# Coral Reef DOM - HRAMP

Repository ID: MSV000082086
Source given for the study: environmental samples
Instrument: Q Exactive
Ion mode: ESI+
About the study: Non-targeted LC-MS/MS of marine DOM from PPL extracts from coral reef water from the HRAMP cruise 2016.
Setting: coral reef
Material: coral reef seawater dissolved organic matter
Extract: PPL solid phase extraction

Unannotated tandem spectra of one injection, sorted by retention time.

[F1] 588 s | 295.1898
90.977 9
99.044 5
158.964 4
207.102 4
253.141 18
254.145 100
263.164 19
295.188 4

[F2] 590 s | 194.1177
107.049 3
135.044 51
194.118 100

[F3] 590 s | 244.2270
81.070 12
83.086 4
85.101 20
95.086 31
107.967 15
109.101 20
183.174 11
191.179 4
226.217 31
227.201 100
244.228 90

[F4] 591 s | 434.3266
93.070 5
112.112 100
164.144 4
177.128 5
398.306 11
416.316 47
434.327 92

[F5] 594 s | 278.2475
79.055 22
81.070 92
83.086 13
91.054 7
93.070 34
95.086 100
105.070 16
107.086 38
109.101 50
119.086 12
121.101 49
123.117 31
131.086 18
135.117 33
137.133 14
145.101 19
147.117 14
149.133 25
151.149 6
159.117 18
161.133 14
163.149 28
173.133 17
177.164 19
187.148 16
243.211 52
261.221 86
278.247 27

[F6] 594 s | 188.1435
106.065 1
117.057 1
118.065 2
132.081 21
144.081 2
145.089 3
146.097 19
158.097 3
159.104 3
160.113 2
173.084 3
173.120 2
188.144 100

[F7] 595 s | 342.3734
83.086 11
97.101 5
186.222 27
342.373 100

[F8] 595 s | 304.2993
91.054 55
212.237 31
304.299 100

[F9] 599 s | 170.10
86.060 6
111.117 19
120.900 5
128.081 6
128.951 9
129.128 12
134.029 5
170.097 100

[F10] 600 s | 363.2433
90.977 5
160.112 30
188.107 31
307.180 100
363.246 43

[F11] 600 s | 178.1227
91.054 12
119.049 43
178.123 100

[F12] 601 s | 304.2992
91.054 43
212.237 26
304.299 100

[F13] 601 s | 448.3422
112.112 100
412.321 12
430.332 53
448.343 91

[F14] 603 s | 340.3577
81.070 5
85.101 5
95.086 7
113.096 5
155.143 100
186.222 15
322.246 5
340.358 56

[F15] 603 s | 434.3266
112.112 100
398.306 6
416.316 29
434.327 70

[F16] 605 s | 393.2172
142.939 27
174.128 6
200.107 10
311.126 100
319.180 73
331.145 28
334.204 34
361.193 15
365.223 7
393.220 46

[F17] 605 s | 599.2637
120.154 7
142.939 29
254.819 4
271.046 5
304.668 5
311.126 100
354.856 5
564.815 6

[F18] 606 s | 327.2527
81.070 46
83.086 21
85.101 73
93.070 42
95.016 22
95.086 65
97.101 24
107.085 23
109.101 25
111.117 10
113.096 79
119.086 22
121.101 66
131.086 21
139.112 49
147.117 25
149.096 32
149.133 10
155.106 12
165.127 12
183.138 26
217.143 19
259.205 10
277.216 100
295.228 28
296.295 68
309.147 24
309.242 51

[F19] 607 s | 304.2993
91.054 42
212.238 25
304.300 100

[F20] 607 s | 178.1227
91.054 13
119.049 41
178.123 100

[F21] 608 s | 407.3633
81.070 10
95.086 3
123.117 67
268.227 8
306.279 4
334.274 53
407.364 100

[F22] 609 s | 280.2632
79.054 12
81.070 89
83.086 51
93.070 26
95.086 100
97.065 14
97.101 37
105.070 17
107.086 25
109.101 66
114.091 16
119.086 23
121.101 28
123.117 32
133.101 34
135.117 18
137.133 13
147.117 31
149.023 31
149.133 16
150.027 28
161.133 23
163.149 16
175.148 18
179.180 12
245.227 69
263.237 68
280.263 48

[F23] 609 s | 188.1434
118.065 14
130.065 6
132.081 12
144.081 4
145.089 19
146.096 19
160.112 100
173.084 19
188.143 79

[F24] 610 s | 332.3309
91.054 14
117.070 4
119.086 100
136.112 6
212.237 20
332.332 75

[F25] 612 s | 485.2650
279.089 7
294.112 10
301.169 12
303.113 18
312.161 8
317.201 7
327.186 5
329.165 10
329.201 4
333.160 39
344.191 11
345.196 10
351.171 7
359.212 100
360.220 17
371.176 7
377.221 4
391.238 40
403.202 24
407.235 6
421.213 18
435.229 6
453.238 16

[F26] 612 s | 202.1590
106.065 2
118.065 1
132.081 11
146.097 18
158.097 4
159.104 3
160.112 21
173.120 3
202.159 100

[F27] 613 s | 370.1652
123.081 6
152.083 100
202.086 14
218.082 9
355.140 14
370.165 46

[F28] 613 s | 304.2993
91.054 41
212.237 24
304.299 100

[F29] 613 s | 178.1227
91.054 12
119.049 43
178.123 100

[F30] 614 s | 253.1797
81.070 22
93.070 20
95.086 33
97.065 15
105.070 27
107.086 21
109.065 13
109.101 19
119.086 37
121.102 15
123.081 13
133.101 26
139.075 13
147.081 28
147.117 15
159.117 14
161.097 16
161.133 65
165.091 69
185.133 18
193.159 20
197.118 15
203.143 36
208.146 23
217.196 17
221.154 59
235.205 14
253.180 100
